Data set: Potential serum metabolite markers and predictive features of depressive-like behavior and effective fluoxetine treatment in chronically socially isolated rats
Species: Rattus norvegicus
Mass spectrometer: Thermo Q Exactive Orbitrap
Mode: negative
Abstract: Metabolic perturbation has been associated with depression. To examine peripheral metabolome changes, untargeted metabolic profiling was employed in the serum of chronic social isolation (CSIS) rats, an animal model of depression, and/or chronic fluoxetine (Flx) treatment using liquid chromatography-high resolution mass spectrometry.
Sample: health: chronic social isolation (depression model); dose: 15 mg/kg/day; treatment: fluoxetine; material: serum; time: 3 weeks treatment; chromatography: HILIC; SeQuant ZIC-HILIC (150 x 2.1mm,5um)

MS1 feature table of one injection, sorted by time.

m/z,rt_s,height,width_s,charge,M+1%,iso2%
275.057,247,2.1e4,39,-,-,-
291.018,247,2.1e4,19,-,-,-
272.046,247,1.9e4,39,-,-,-
278.998,247,1.8e4,29,-,-,-
305.068,247,1.7e4,23,-,-,-
370.081,247,1.2e4,19,-,-,-
274.950,247,9.0e3,23,-,-,-
241.977,250,2.5e5,13,-,-,-
346.078,250,1.5e5,13,-,-,-
255.018,250,1.3e5,13,-,-,-
583.267,250,9.0e4,26,1,26,-
89.002,250,6.9e4,33,-,-,-
273.042,250,6.5e4,39,-,-,-
132.047,250,5.4e4,10,-,-,-
296.980,250,4.5e4,10,-,-,-
693.347,250,4.2e4,10,-,-,-
333.029,250,4.1e4,13,-,-,-
222.992,250,4.0e4,23,-,-,-
419.257,250,1.9e4,19,-,-,-
162.021,250,1.6e4,13,-,-,-
380.175,250,1.5e4,39,-,-,-
283.082,254,3.1e5,13,-,-,-
135.046,254,1.2e5,23,1,9,-
179.036,254,1.2e5,26,1,13,-
711.300,254,1.1e5,13,-,-,-
501.287,254,6.8e4,16,-,-,-
758.289,254,4.1e4,13,-,-,-
609.364,254,3.9e4,20,1,35,-
391.225,254,2.5e4,20,-,-,-
375.086,254,2.5e4,16,-,-,-
674.322,254,2.2e4,20,-,-,-
318.064,254,1.8e4,29,-,-,-
696.304,254,1.7e4,20,-,-,-
713.299,254,1.6e4,23,-,-,-
182.997,254,1.2e4,13,-,-,-
129.057,257,3.3e5,49,-,-,-
185.023,257,9.2e4,16,-,-,-
187.020,257,3.6e4,13,-,-,-
175.033,257,1.7e4,33,-,-,-
89.022,260,3.1e5,33,-,-,-
512.268,260,2.7e5,20,1,31,-
303.072,260,5.7e4,26,-,-,-
314.081,260,3.0e4,16,-,-,-
173.987,260,2.4e4,13,-,-,-
135.031,260,2.2e4,46,-,-,-
119.948,260,1.6e4,16,-,-,-
191.995,260,9.0e3,29,-,-,-
145.078,264,1.6e5,20,-,-,-
155.003,264,1.0e5,16,1,10,-
251.086,264,7.2e4,13,-,-,-
218.997,264,4.6e4,16,-,-,-
140.011,264,4.6e4,16,-,-,-
405.213,264,2.4e4,23,-,-,-
195.034,264,2.3e4,29,-,-,-
716.279,264,2.2e4,16,-,-,-
398.101,264,2.0e4,26,-,-,-
121.040,264,1.9e4,49,-,-,-
197.007,264,9.8e3,13,-,-,-
92.035,267,1.6e5,30,-,-,-
220.047,267,1.5e5,33,-,-,-
75.009,267,1.4e5,33,-,-,-
335.135,267,1.2e5,20,1,21,-
711.300,267,9.9e4,16,-,-,-
390.068,267,9.2e4,16,-,-,-
303.018,267,7.3e4,23,-,-,-
296.980,267,6.6e4,16,-,-,-
297.119,267,5.7e4,13,-,-,-
233.048,267,4.1e4,40,-,-,-
351.057,267,4.0e4,33,-,-,-
231.099,267,3.7e4,23,-,-,-
166.052,267,3.5e4,76,-,-,-
138.032,267,3.3e4,26,-,-,-
377.145,267,3.2e4,13,-,-,-
725.279,267,2.3e4,13,-,-,-
245.114,267,1.7e4,13,-,-,-
117.021,270,3.9e5,33,-,-,-
227.998,270,2.3e5,16,1,12,-
73.030,270,1.6e5,43,-,-,-
176.057,270,1.3e5,20,-,-,-
246.008,270,8.4e4,20,-,-,-
202.041,270,7.9e4,40,-,-,-
79.956,270,7.4e4,30,-,-,-
157.015,270,7.3e4,92,-,-,-
188.950,270,7.0e4,162,-,-,-
89.047,270,7.0e4,46,-,-,-
677.106,270,5.7e4,13,-,-,-
151.041,270,3.3e4,26,-,-,-
363.049,270,2.6e4,16,-,-,-
201.035,270,2.3e4,13,-,-,-
79.955,270,2.1e4,20,-,-,-
270.109,270,1.3e4,16,-,-,-
90.020,270,1.1e4,30,-,-,-
127.041,270,1.0e4,23,-,-,-
540.081,273,3.8e5,17,1,26,-
91.004,273,3.4e5,49,-,-,-
203.038,273,2.9e5,40,1,8,-
225.986,273,8.1e4,16,-,-,-
548.144,273,7.4e4,17,1,25,-
239.078,273,6.9e4,33,-,-,-
93.010,273,5.9e4,26,-,-,-
